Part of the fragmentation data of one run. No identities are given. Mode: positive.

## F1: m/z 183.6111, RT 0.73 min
110.0710[1.00]
70.0669[0.14]
93.0464[0.14]
116.0683[0.12]
86.0969[0.09]
113.9630[0.09]
68.0332[0.08]
83.0607[0.08]
82.0531[0.08]
111.0731[0.08]
164.9948[0.07]
84.0687[0.06]
116.9696[0.06]

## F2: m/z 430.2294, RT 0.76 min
203.1027[1.00]
86.0910[0.32]
283.0989[0.22]
204.1115[0.18]
317.1492[0.16]
188.0685[0.15]
146.0624[0.15]
183.1074[0.14]
217.1183[0.13]
293.1306[0.13]
87.0553[0.12]
228.1304[0.12]
245.1134[0.12]
169.1449[0.11]
184.1053[0.11]
237.0931[0.11]
265.1006[0.11]
141.1072[0.10]
230.1065[0.10]
167.0810[0.10]
300.1345[0.10]
104.0565[0.09]
326.1736[0.09]
330.1573[0.09]
242.0795[0.09]
258.1212[0.09]
174.1323[0.08]
327.1990[0.08]

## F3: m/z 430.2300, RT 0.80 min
203.1027[1.00]
283.0982[0.24]
228.1398[0.20]
241.0799[0.18]
188.0684[0.17]
204.1015[0.15]
155.1284[0.10]
237.0831[0.10]
130.0484[0.09]
187.1517[0.09]
196.0624[0.09]
197.0096[0.09]
194.0771[0.08]
137.0752[0.07]
171.1090[0.07]
282.1047[0.07]
158.0928[0.07]
185.0905[0.07]
165.1093[0.07]
152.0684[0.06]
264.0947[0.06]
218.1146[0.06]
245.1095[0.06]
314.1980[0.06]
332.1521[0.06]
213.0836[0.06]
284.0995[0.06]
300.1011[0.06]

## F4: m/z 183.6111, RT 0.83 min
110.0719[1.00]
111.0760[0.23]
93.0435[0.14]
83.0611[0.10]
107.0755[0.07]
166.9656[0.07]
86.0910[0.06]
162.1092[0.06]
94.0372[0.06]
97.9680[0.04]
178.1334[0.04]

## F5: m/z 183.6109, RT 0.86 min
110.0703[1.00]
93.0441[0.36]
83.0558[0.18]
70.0616[0.08]
96.0506[0.07]
97.9652[0.06]
125.1171[0.06]
82.0531[0.06]
116.9697[0.06]
138.0694[0.06]
111.0659[0.05]
131.9746[0.05]
119.0469[0.05]
91.0574[0.04]
139.0676[0.04]
142.0601[0.04]
151.9743[0.04]

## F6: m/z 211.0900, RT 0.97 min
168.0663[1.00]
169.0733[0.63]
183.1001[0.43]
184.0969[0.37]
196.0591[0.37]
197.0657[0.34]
113.0258[0.20]
195.0196[0.19]
140.0463[0.17]
112.8565[0.16]
143.0721[0.14]
154.0808[0.14]
122.0700[0.12]
182.0768[0.12]
179.0574[0.12]
181.0822[0.12]
192.0667[0.12]
91.0512[0.10]

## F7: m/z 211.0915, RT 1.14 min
183.0901[1.00]
196.0632[0.78]
168.0657[0.69]
197.0678[0.37]
154.0715[0.13]
179.0558[0.13]
70.0616[0.12]
98.0535[0.11]
182.0844[0.11]
165.0439[0.08]

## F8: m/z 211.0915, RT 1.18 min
168.0679[1.00]
197.0690[0.37]
196.0655[0.20]
183.0871[0.18]
169.0725[0.18]
172.0276[0.14]
167.0563[0.12]
152.0371[0.11]
123.0298[0.09]
144.0651[0.09]
182.1027[0.08]
198.0659[0.06]

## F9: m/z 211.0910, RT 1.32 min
168.0659[1.00]
196.0583[0.82]
183.0913[0.76]
197.0693[0.70]
169.0662[0.47]
179.0531[0.28]
164.9699[0.21]
198.0664[0.15]
199.0364[0.15]
114.0921[0.14]
182.0765[0.14]
135.0527[0.13]

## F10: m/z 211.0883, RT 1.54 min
168.0678[1.00]
196.0591[0.73]
183.0874[0.50]
197.0684[0.40]
193.0750[0.34]
198.0846[0.34]
169.0680[0.23]
182.0840[0.18]
192.0667[0.18]
184.0833[0.16]
181.0804[0.15]
141.0589[0.13]
149.9692[0.13]

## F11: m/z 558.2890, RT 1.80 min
358.1735[1.00]
226.1187[0.49]
261.1171[0.40]
198.1179[0.24]
243.1063[0.24]
341.1428[0.22]
115.0885[0.19]
359.1785[0.19]
245.0966[0.15]
330.1902[0.14]
183.1485[0.14]
227.0601[0.14]
244.1291[0.11]
342.1551[0.11]
209.0762[0.10]
344.1628[0.10]
181.0837[0.10]
214.1440[0.10]
230.1188[0.10]
133.0573[0.10]
157.0687[0.10]
129.0763[0.10]
167.0398[0.10]
211.1117[0.10]
366.1706[0.10]
87.0518[0.09]
87.0934[0.09]
240.0862[0.09]

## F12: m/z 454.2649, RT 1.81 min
215.1366[1.00]
216.1425[0.25]
180.0766[0.19]
244.1326[0.18]
240.1300[0.17]
129.1018[0.13]
337.1898[0.12]
203.0950[0.10]
187.1170[0.10]
235.1484[0.09]
268.0876[0.08]
326.2773[0.08]
98.0599[0.08]
102.0508[0.08]
339.2060[0.08]
140.0690[0.07]
323.1989[0.07]
183.1132[0.07]
450.2574[0.07]
171.0925[0.07]
253.0668[0.07]
452.1530[0.07]
138.0846[0.07]
192.0580[0.07]
211.1025[0.07]
213.0890[0.07]
218.1243[0.07]
134.0658[0.06]

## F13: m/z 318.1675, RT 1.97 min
300.1698[1.00]
227.1180[0.39]
244.1649[0.38]
153.1029[0.32]
70.0650[0.26]
181.0989[0.22]
125.0699[0.22]
147.1130[0.19]
301.1736[0.17]
255.1159[0.15]
84.0821[0.14]
120.0806[0.14]
217.1306[0.13]
130.0781[0.13]
228.1126[0.12]
226.1573[0.11]
199.1152[0.11]
173.1334[0.10]
151.0799[0.07]
158.0652[0.07]
245.1609[0.06]
283.1070[0.06]
182.0958[0.06]
203.1116[0.06]
310.1529[0.06]
282.1621[0.05]
135.0902[0.05]
232.0755[0.05]

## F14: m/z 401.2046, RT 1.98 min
159.0751[1.00]
187.0705[0.78]
142.0526[0.24]
70.0654[0.20]
215.1385[0.18]
197.1327[0.15]
116.0721[0.13]
160.0788[0.13]
84.0454[0.12]
188.0756[0.12]
218.1150[0.12]
306.1721[0.11]
171.1022[0.11]
72.0805[0.10]
104.0501[0.10]
182.0821[0.10]
216.1239[0.10]
74.0870[0.10]
183.1451[0.10]
101.0681[0.10]
156.0943[0.10]
202.1297[0.10]
170.0598[0.09]
209.1255[0.09]
164.0711[0.09]
194.0597[0.08]
229.1476[0.08]
364.1612[0.08]

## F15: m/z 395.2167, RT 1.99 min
110.0711[1.00]
266.1259[0.97]
155.0923[0.55]
249.0990[0.55]
217.1144[0.54]
197.1271[0.21]
267.1253[0.18]
199.1095[0.16]
70.0653[0.16]
221.1015[0.15]
363.1797[0.15]
176.0822[0.14]
208.1079[0.14]
345.1667[0.13]
328.1463[0.13]
218.1174[0.13]
181.0950[0.12]
209.0912[0.11]
339.2004[0.11]
220.1153[0.10]
183.1451[0.10]
111.0738[0.09]
314.1718[0.08]
156.0938[0.08]
168.0908[0.08]
321.1922[0.07]
226.1159[0.07]
300.1442[0.06]

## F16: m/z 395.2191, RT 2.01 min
110.0713[1.00]
266.1250[0.74]
155.0916[0.59]
217.1160[0.50]
249.0986[0.37]
197.1296[0.36]
86.0970[0.25]
300.1450[0.18]
70.0657[0.17]
267.1302[0.15]
221.1029[0.14]
235.1168[0.14]
345.1755[0.13]
314.1745[0.13]
248.1121[0.12]
339.2000[0.12]
322.1741[0.12]
233.0995[0.11]
176.0804[0.11]
250.0969[0.10]
276.1655[0.10]
168.0989[0.09]
207.1123[0.09]
363.1800[0.09]
156.0932[0.08]
111.0729[0.08]
138.0698[0.08]
222.1030[0.08]

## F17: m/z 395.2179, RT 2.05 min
266.1249[1.00]
197.1303[0.99]
110.0679[0.76]
217.1205[0.47]
198.1318[0.44]
155.0983[0.26]
249.0929[0.25]
70.0644[0.23]
315.1707[0.17]
322.1661[0.17]
363.1734[0.16]
267.1313[0.15]
219.0855[0.14]
339.2010[0.14]
235.1208[0.14]
186.0808[0.14]
157.0927[0.13]
169.0655[0.13]
84.0395[0.12]
328.1410[0.12]
156.0824[0.12]
168.0936[0.11]
111.0761[0.11]
152.1000[0.11]
228.1015[0.11]
323.1531[0.11]
220.1151[0.11]
218.1178[0.10]

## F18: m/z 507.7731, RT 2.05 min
217.1173[1.00]
314.1698[0.57]
363.1769[0.45]
266.1247[0.37]
474.2072[0.29]
110.0710[0.22]
473.2280[0.22]
346.1568[0.21]
246.1232[0.16]
345.1621[0.16]
209.0909[0.15]
208.1065[0.14]
181.0995[0.13]
191.0822[0.12]
155.0899[0.11]
337.1887[0.11]
235.1178[0.11]
300.1454[0.10]
237.1184[0.10]
218.1212[0.09]
211.1382[0.09]
315.1668[0.08]
272.1347[0.08]
238.1245[0.07]
267.1309[0.07]
364.1820[0.07]
491.2275[0.07]
261.1254[0.07]

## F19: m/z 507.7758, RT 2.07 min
217.1177[1.00]
314.1690[0.57]
266.1237[0.29]
474.2091[0.29]
363.1776[0.25]
191.0803[0.23]
346.1513[0.21]
155.0924[0.18]
345.1646[0.18]
110.0708[0.15]
181.0954[0.13]
473.2219[0.13]
235.1196[0.12]
208.1082[0.12]
491.2350[0.11]
218.1213[0.11]
237.1193[0.08]
328.6803[0.08]
475.2123[0.08]
446.2158[0.08]
180.1110[0.08]
195.1140[0.08]
246.1233[0.07]
476.2590[0.07]
209.0928[0.07]
226.1184[0.07]
300.1474[0.07]
328.1710[0.07]

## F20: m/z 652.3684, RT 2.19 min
314.1696[1.00]
217.1159[0.34]
339.1980[0.16]
322.1752[0.15]
634.3586[0.14]
315.1779[0.13]
321.1891[0.11]
226.1182[0.09]
183.1452[0.08]
209.0939[0.07]
208.1060[0.06]
244.1323[0.05]
276.1662[0.05]
180.1126[0.05]
207.0969[0.04]
419.2233[0.04]
182.0797[0.04]
294.1793[0.04]
427.2643[0.04]
420.2350[0.04]
391.2302[0.04]
329.2082[0.04]
652.3656[0.03]
218.1114[0.03]
198.1296[0.03]
617.3434[0.03]

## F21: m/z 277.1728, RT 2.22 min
183.1491[1.00]
211.1435[0.78]
70.0651[0.59]
244.1260[0.58]
169.1298[0.44]
264.2065[0.41]
130.0501[0.36]
147.0749[0.29]
86.0957[0.28]
72.0819[0.20]
98.0619[0.19]
84.0421[0.18]
184.1503[0.18]
142.1113[0.17]
227.1022[0.16]
165.1354[0.15]
120.0801[0.13]
126.0522[0.12]
212.1474[0.11]
137.0730[0.10]
197.1242[0.10]
241.1495[0.09]
151.1190[0.09]
194.1353[0.09]
170.1336[0.08]
148.0773[0.07]
193.1284[0.07]
99.0660[0.07]

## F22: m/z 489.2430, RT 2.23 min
245.1151[1.00]
217.1337[0.58]
244.1301[0.51]
341.1815[0.37]
147.0821[0.30]
70.0670[0.20]
342.1865[0.19]
246.1202[0.16]
211.1419[0.16]
98.0599[0.14]
120.0819[0.14]
183.1450[0.12]
181.0643[0.10]
392.1737[0.10]
218.1398[0.09]
229.1142[0.09]
247.1253[0.09]
343.1857[0.08]
227.0919[0.08]
354.1592[0.07]
124.8962[0.07]
232.1142[0.06]
377.1686[0.06]
279.1323[0.06]
262.1359[0.06]
457.2910[0.06]
143.1104[0.06]
243.0584[0.06]

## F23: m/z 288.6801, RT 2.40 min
178.1328[1.00]
110.0722[0.79]
223.1569[0.71]
251.1491[0.46]
70.0659[0.27]
116.0731[0.24]
206.1328[0.17]
111.0732[0.11]
192.1411[0.10]
252.0959[0.09]
96.0631[0.09]
179.1353[0.08]
95.0577[0.08]
166.0894[0.08]
83.0536[0.08]
183.1490[0.08]
218.1195[0.08]
93.0387[0.08]
86.0977[0.07]
220.1341[0.07]
270.1895[0.07]
213.0798[0.07]
194.1573[0.06]
225.1538[0.06]
71.0557[0.06]
132.0844[0.06]
136.0400[0.06]
143.1257[0.06]

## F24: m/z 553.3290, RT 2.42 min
229.1547[1.00]
230.1161[0.39]
212.1023[0.36]
440.2461[0.24]
325.1888[0.21]
211.1419[0.21]
309.1478[0.15]
183.1477[0.13]
213.0945[0.11]
184.1068[0.10]
553.3363[0.10]
343.1952[0.09]
326.1844[0.09]
167.0784[0.07]
308.1617[0.07]
195.0753[0.07]
267.1326[0.06]
231.1207[0.06]
70.0658[0.05]
239.1419[0.05]
307.1768[0.05]
244.1281[0.04]
423.2184[0.04]
536.2973[0.04]
284.1650[0.04]
441.2573[0.04]
116.0684[0.03]
126.0528[0.03]

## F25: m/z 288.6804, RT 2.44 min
110.0712[1.00]
178.1325[0.50]
223.1549[0.47]
116.0714[0.17]
251.1490[0.16]
70.0634[0.11]
224.1518[0.11]
179.1367[0.07]
206.1344[0.07]
86.0958[0.06]
111.0749[0.05]
93.0429[0.04]
181.1053[0.04]
138.0644[0.04]
123.0581[0.04]
222.1571[0.03]
95.0599[0.03]

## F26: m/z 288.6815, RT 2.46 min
110.0709[1.00]
223.1539[0.57]
178.1328[0.42]
116.0710[0.14]
251.1484[0.13]
83.0608[0.08]
86.0957[0.07]
179.1370[0.07]
70.0649[0.06]
224.1577[0.06]
206.1231[0.06]
111.0727[0.05]
234.1228[0.04]
235.0659[0.03]
95.0624[0.03]
252.1038[0.03]

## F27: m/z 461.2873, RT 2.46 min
263.1381[1.00]
360.1909[0.77]
169.1324[0.42]
361.1929[0.21]
197.1260[0.18]
264.1413[0.15]
70.0643[0.12]
98.0606[0.06]
170.1360[0.06]
229.1504[0.06]
195.1102[0.05]
362.1972[0.04]
167.1178[0.03]

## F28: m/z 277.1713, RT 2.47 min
167.0809[1.00]
183.1519[0.55]
212.1012[0.54]
86.0958[0.41]
184.1060[0.40]
70.0630[0.37]
120.0792[0.31]
195.0788[0.28]
125.0687[0.27]
239.1354[0.21]
153.0606[0.21]
211.1439[0.19]
229.1538[0.16]
263.1365[0.14]
69.0744[0.14]
97.0714[0.13]
151.0609[0.13]
168.0833[0.11]
156.9330[0.11]
169.0942[0.10]
150.0541[0.10]
193.1292[0.10]
196.0721[0.10]
98.0536[0.10]
178.0485[0.09]
122.0733[0.09]
139.0934[0.09]
94.0620[0.09]

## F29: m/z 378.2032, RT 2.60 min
229.1555[1.00]
120.0807[0.20]
230.1579[0.16]
70.0647[0.10]
103.0577[0.08]
252.1451[0.06]
152.0765[0.05]
121.0793[0.05]
125.0744[0.05]
94.0682[0.05]
263.1363[0.05]
134.0697[0.04]
256.0773[0.04]
185.1084[0.04]
225.1271[0.04]
245.1239[0.04]
226.1133[0.04]
253.0872[0.04]
291.1263[0.04]
184.1384[0.04]
198.1926[0.04]
203.0655[0.04]
216.1044[0.04]
235.2811[0.04]
264.1365[0.04]
183.1523[0.03]
283.1982[0.03]
118.0891[0.03]

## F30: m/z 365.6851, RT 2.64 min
167.0793[1.00]
244.1597[0.48]
217.1321[0.30]
226.1559[0.22]
147.1124[0.13]
245.1606[0.11]
130.0860[0.10]
70.0670[0.08]
84.0756[0.08]
129.1053[0.06]
225.0529[0.06]
195.0792[0.06]
218.1395[0.06]
168.0858[0.05]
131.0901[0.05]
139.1428[0.05]
258.0906[0.05]
148.0786[0.05]
181.1245[0.05]
94.0620[0.05]
253.0872[0.05]
190.1021[0.05]
121.0442[0.05]
346.1678[0.05]
339.1357[0.04]
203.0406[0.04]
224.0954[0.04]
231.1441[0.04]

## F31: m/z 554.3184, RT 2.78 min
326.2067[1.00]
229.1514[0.58]
360.1902[0.50]
263.1367[0.40]
195.0729[0.25]
296.1287[0.23]
439.1923[0.23]
211.1463[0.20]
324.2192[0.18]
147.0771[0.17]
212.1122[0.17]
183.1470[0.16]
201.1193[0.16]
244.1399[0.13]
230.1625[0.12]
327.2111[0.11]
225.1076[0.10]
552.2805[0.10]
273.1307[0.10]
324.1212[0.10]
325.2393[0.10]
342.1468[0.10]
377.1707[0.10]
461.2157[0.10]
209.0697[0.09]
213.0954[0.09]
240.0860[0.09]
424.1901[0.09]

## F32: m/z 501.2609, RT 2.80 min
230.1124[1.00]
155.0781[0.46]
213.0863[0.41]
183.1511[0.41]
252.1358[0.30]
337.2203[0.27]
217.1297[0.22]
261.1227[0.19]
365.2161[0.17]
329.1833[0.15]
245.1240[0.15]
136.0771[0.15]
231.1162[0.15]
269.1617[0.14]
268.1710[0.14]
408.1817[0.14]
229.1495[0.13]
273.1309[0.13]
233.1290[0.12]
224.1366[0.11]
246.1315[0.11]
188.1111[0.11]
290.1588[0.10]
484.2985[0.10]
477.2591[0.09]
241.1269[0.09]
302.1596[0.08]
70.0661[0.08]

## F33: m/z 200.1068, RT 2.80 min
184.0742[1.00]
200.1070[0.85]
159.0668[0.54]
185.0831[0.39]
172.0762[0.36]
168.0816[0.23]
183.0672[0.14]
156.0821[0.13]
173.0825[0.13]
186.0808[0.12]
120.0434[0.10]
118.0613[0.10]
198.0668[0.09]
130.0630[0.08]
162.0524[0.08]
127.0422[0.08]
78.0332[0.07]
144.0497[0.07]
167.0727[0.07]
129.0639[0.07]
158.0608[0.07]
176.0722[0.06]
177.0801[0.06]
180.0612[0.06]
87.0993[0.06]
116.9558[0.06]
145.0460[0.06]
185.2210[0.05]

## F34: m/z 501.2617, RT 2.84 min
230.1123[1.00]
213.0881[0.39]
337.2213[0.24]
245.1287[0.23]
183.1471[0.22]
155.0815[0.21]
217.1358[0.20]
261.1207[0.20]
136.0746[0.19]
252.1335[0.18]
233.1272[0.16]
70.0655[0.15]
204.1360[0.14]
365.2169[0.12]
301.1898[0.10]
399.2020[0.10]
231.1186[0.10]
240.1699[0.09]
302.1504[0.08]
484.2869[0.08]
338.2287[0.07]
262.1219[0.06]
318.1480[0.06]
269.1638[0.06]
120.0835[0.05]
133.0626[0.05]
229.1014[0.04]
172.1112[0.04]

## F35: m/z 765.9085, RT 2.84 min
229.1535[1.00]
155.0811[0.19]
337.2212[0.15]
530.2973[0.13]
127.0868[0.12]
302.1461[0.11]
594.3218[0.10]
252.1320[0.10]
365.2162[0.09]
183.1461[0.08]
531.3013[0.06]
338.2178[0.05]
230.1396[0.05]
217.1311[0.05]
595.3278[0.05]
399.2055[0.04]
484.2950[0.04]
274.1585[0.04]
261.1249[0.04]
245.1234[0.04]
120.0783[0.04]
233.1265[0.04]
376.2239[0.03]
70.0656[0.03]
224.1354[0.03]

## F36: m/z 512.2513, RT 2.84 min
217.1308[1.00]
230.1145[0.60]
136.0750[0.51]
147.0470[0.39]
233.1277[0.26]
501.2744[0.24]
359.2055[0.23]
155.0806[0.20]
382.6973[0.17]
406.2124[0.17]
365.2077[0.17]
337.2509[0.16]
216.1425[0.16]
303.1568[0.14]
415.2066[0.14]
310.1553[0.14]
236.7596[0.13]
167.0728[0.12]
261.1153[0.12]
324.1393[0.12]
373.2176[0.12]
173.0825[0.12]
184.1037[0.12]
399.6778[0.12]
215.1155[0.12]
295.1312[0.12]
307.6794[0.12]
417.1962[0.12]

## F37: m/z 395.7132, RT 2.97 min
217.1317[1.00]
233.1275[0.75]
245.1257[0.51]
136.0745[0.49]
261.1208[0.47]
120.0809[0.46]
70.0655[0.44]
155.0805[0.39]
127.0872[0.36]
229.1522[0.34]
183.1500[0.29]
286.1821[0.23]
218.1347[0.20]
132.0948[0.16]
156.0894[0.16]
216.0955[0.15]
273.1204[0.15]
302.1428[0.15]
318.1337[0.15]
390.1805[0.14]
159.0607[0.14]
148.0785[0.12]
363.1664[0.12]
342.2106[0.11]
169.1305[0.11]
290.1480[0.10]
246.1245[0.09]
227.1167[0.09]

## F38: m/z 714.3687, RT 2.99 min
244.1284[1.00]
147.0768[0.25]
245.1169[0.22]
197.1349[0.20]
337.2260[0.18]
365.2150[0.17]
155.0859[0.15]
272.1101[0.14]
517.2435[0.14]
229.1524[0.13]
227.0980[0.12]
172.0944[0.12]
395.1793[0.12]
212.0852[0.11]
120.0853[0.11]
213.1160[0.11]
233.1317[0.10]
477.2685[0.10]
312.1227[0.10]
321.0595[0.10]
383.2334[0.10]
442.2189[0.10]
531.2292[0.10]
277.2123[0.10]
413.2170[0.10]
136.0697[0.09]
285.1966[0.09]
324.1621[0.09]

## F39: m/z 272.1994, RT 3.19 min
272.2002[1.00]
159.0665[0.61]
184.0747[0.49]
270.1784[0.45]
185.0821[0.22]
188.0713[0.18]
172.0736[0.18]
186.0825[0.17]
205.0981[0.14]
173.0753[0.13]
256.1381[0.13]
203.9950[0.11]
184.9434[0.11]
187.0906[0.10]
270.0425[0.10]
169.0889[0.09]
175.0586[0.09]
213.0609[0.09]
145.0842[0.09]
254.1933[0.09]
199.0906[0.08]
214.0855[0.08]
227.0244[0.08]
70.0669[0.08]
168.0792[0.08]
210.0571[0.07]

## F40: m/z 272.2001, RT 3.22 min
272.2007[1.00]
159.0655[0.34]
185.0802[0.32]
270.1809[0.25]
172.0689[0.20]
184.0735[0.11]
208.0206[0.09]
251.9931[0.09]
210.0906[0.08]
123.1217[0.08]
200.0674[0.08]
146.0534[0.07]
171.9857[0.07]
254.1529[0.07]
199.0998[0.06]
198.0848[0.06]
176.0722[0.06]
188.0685[0.06]
186.0890[0.06]
262.0892[0.06]
268.0354[0.06]
187.0995[0.05]
189.0664[0.05]

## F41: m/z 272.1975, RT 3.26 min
272.1987[1.00]
270.1848[0.59]
184.0740[0.56]
172.0733[0.45]
173.0742[0.24]
185.0858[0.24]
175.0589[0.22]
159.0677[0.21]
181.0721[0.11]
187.0909[0.11]
158.0703[0.09]
202.0784[0.09]
144.0422[0.08]
96.0818[0.08]
146.9947[0.08]
199.0999[0.08]
226.1228[0.07]
138.9023[0.07]
224.0572[0.07]
258.0394[0.06]
225.1080[0.06]
169.0809[0.06]
174.0904[0.06]
256.1385[0.05]

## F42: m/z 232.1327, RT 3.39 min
159.0684[1.00]
232.1356[0.79]
186.0875[0.64]
162.0540[0.40]
172.0746[0.23]
158.0589[0.22]
173.0766[0.22]
230.1537[0.16]
160.0694[0.10]
175.0636[0.08]
183.0673[0.07]
156.0001[0.06]
128.9387[0.06]
143.0703[0.05]
176.0722[0.05]
116.0546[0.05]
144.0394[0.05]
131.0535[0.04]
188.0685[0.04]
132.0917[0.04]

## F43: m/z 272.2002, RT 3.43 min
272.1990[1.00]
159.0671[0.54]
184.0761[0.39]
270.1845[0.35]
186.0872[0.18]
172.0745[0.16]
185.0769[0.12]
179.0582[0.11]
198.0917[0.10]
175.0660[0.10]
93.0571[0.06]
255.0590[0.05]
244.0133[0.05]
144.0804[0.05]
160.0730[0.05]
253.0020[0.05]
197.0724[0.04]
206.0397[0.04]
251.0228[0.04]
236.9951[0.04]
98.9962[0.04]
173.0827[0.04]
130.0631[0.04]
188.0686[0.03]
196.0448[0.03]
225.0697[0.03]
207.0565[0.03]
211.0840[0.03]

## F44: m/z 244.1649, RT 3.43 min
244.1667[1.00]
172.0750[0.20]
158.0659[0.18]
198.0849[0.17]
159.0683[0.15]
197.0814[0.13]
130.0703[0.12]
162.0593[0.12]
176.0777[0.11]
160.0688[0.10]
161.0641[0.09]
175.0582[0.09]
146.0614[0.08]
184.0655[0.08]
132.0551[0.08]
144.0477[0.08]
174.0774[0.07]
183.0686[0.07]
173.0910[0.07]
186.0777[0.07]
214.0765[0.07]
163.0602[0.06]
89.0373[0.05]
116.0478[0.05]
171.0508[0.05]
103.0512[0.05]

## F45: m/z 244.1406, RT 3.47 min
159.0653[1.00]
172.0805[0.34]
184.0777[0.24]
226.1227[0.12]
120.0434[0.11]
187.0560[0.11]
212.1131[0.11]
173.0741[0.10]
145.0460[0.10]
185.0909[0.10]
160.0750[0.09]
217.1087[0.09]
175.0631[0.08]
200.0633[0.08]
198.0938[0.08]
154.0716[0.07]
158.0609[0.07]
242.1647[0.07]
130.0558[0.06]
180.0699[0.06]
161.1288[0.06]
203.0405[0.06]

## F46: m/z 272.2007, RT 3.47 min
272.1997[1.00]
159.0663[0.43]
184.0755[0.34]
270.1867[0.28]
172.0715[0.18]
185.0774[0.16]
179.0633[0.15]
160.0734[0.10]
207.0505[0.09]
198.0869[0.06]
225.0578[0.05]
186.0788[0.04]
173.0771[0.04]
158.0609[0.04]
228.1378[0.03]
264.9969[0.03]
175.0608[0.03]
197.0813[0.03]
180.0646[0.03]
182.0855[0.03]
245.1197[0.03]
237.9970[0.03]
253.0066[0.03]
202.0879[0.03]
262.9981[0.03]
157.0128[0.03]
208.0621[0.03]
256.1693[0.03]

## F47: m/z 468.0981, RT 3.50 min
247.0477[1.00]
244.1621[0.13]
207.0525[0.10]
262.0526[0.09]
244.0334[0.08]
245.1664[0.08]
253.0452[0.08]
255.0438[0.06]
186.0550[0.06]
132.0259[0.05]
212.2341[0.05]
265.0656[0.05]
194.1752[0.05]
111.0426[0.05]
196.0851[0.05]
246.1489[0.04]
263.0065[0.04]
415.7397[0.04]
337.2454[0.04]
318.1883[0.04]
124.0785[0.04]
145.0922[0.04]
225.0986[0.04]
285.0894[0.04]
412.2807[0.04]
209.1439[0.04]
277.0323[0.04]
317.0864[0.04]

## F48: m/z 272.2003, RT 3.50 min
272.1996[1.00]
159.0684[0.43]
184.0744[0.30]
270.1827[0.25]
172.0736[0.24]
173.0781[0.10]
179.0646[0.08]
186.0898[0.07]
185.0772[0.07]
160.0769[0.06]
207.0527[0.05]
198.0877[0.04]
168.0725[0.04]
156.0799[0.03]
152.0452[0.03]
147.0644[0.03]
254.0110[0.03]
256.0366[0.03]
142.0602[0.03]
175.0505[0.03]
106.0689[0.03]
187.0997[0.03]
237.0640[0.03]
170.0937[0.02]
158.0610[0.02]
266.9828[0.02]
199.1001[0.02]
200.0636[0.02]

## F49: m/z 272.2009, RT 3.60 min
272.1997[1.00]
270.1840[0.37]
159.0668[0.32]
184.0737[0.30]
172.0739[0.23]
185.0793[0.13]
173.0752[0.10]
168.0799[0.07]
160.0706[0.07]
175.0620[0.05]
198.0913[0.04]
186.0822[0.04]
188.0685[0.03]
146.0589[0.03]
130.0703[0.03]
256.0770[0.03]
200.1060[0.03]
166.0609[0.02]
179.0756[0.02]
161.0866[0.02]
131.0462[0.02]
144.0803[0.02]
244.1824[0.02]
170.0518[0.02]
208.0573[0.02]
224.1047[0.02]
148.1095[0.01]
201.0743[0.01]

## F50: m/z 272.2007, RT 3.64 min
272.2002[1.00]
159.0666[0.44]
270.1843[0.38]
184.0743[0.21]
185.0795[0.21]
172.0737[0.13]
186.0846[0.11]
158.0531[0.07]
168.0794[0.06]
160.0756[0.06]
198.0903[0.04]
187.0887[0.03]
179.0567[0.02]
211.1766[0.02]
173.0821[0.02]
170.1018[0.02]
225.0581[0.02]
130.0728[0.02]
189.0488[0.02]
161.0721[0.02]
200.1028[0.01]
215.0755[0.01]
133.1046[0.01]
196.0804[0.01]
199.0959[0.01]
174.0987[0.01]
191.0964[0.01]

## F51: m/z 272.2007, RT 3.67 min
272.2012[1.00]
159.0673[0.36]
270.1849[0.27]
184.0767[0.24]
185.0810[0.21]
172.0742[0.19]
206.0448[0.13]
179.0603[0.11]
224.0571[0.09]
186.0894[0.09]
207.0522[0.07]
160.0708[0.05]
225.0632[0.05]
173.0797[0.04]
256.0424[0.04]
178.0519[0.03]
168.0823[0.03]
175.0615[0.03]
235.0457[0.02]
208.0511[0.02]
197.0635[0.02]
210.0333[0.02]
196.0659[0.02]
205.0345[0.02]
228.1305[0.02]
198.0938[0.02]
226.0617[0.01]
236.0679[0.01]

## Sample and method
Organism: Pseudomonas aeruginosa
MS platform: microTOF LC
Preparation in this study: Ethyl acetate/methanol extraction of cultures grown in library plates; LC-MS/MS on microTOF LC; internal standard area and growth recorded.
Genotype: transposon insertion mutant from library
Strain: PA14
Extract: ethyl acetate/methanol
Title: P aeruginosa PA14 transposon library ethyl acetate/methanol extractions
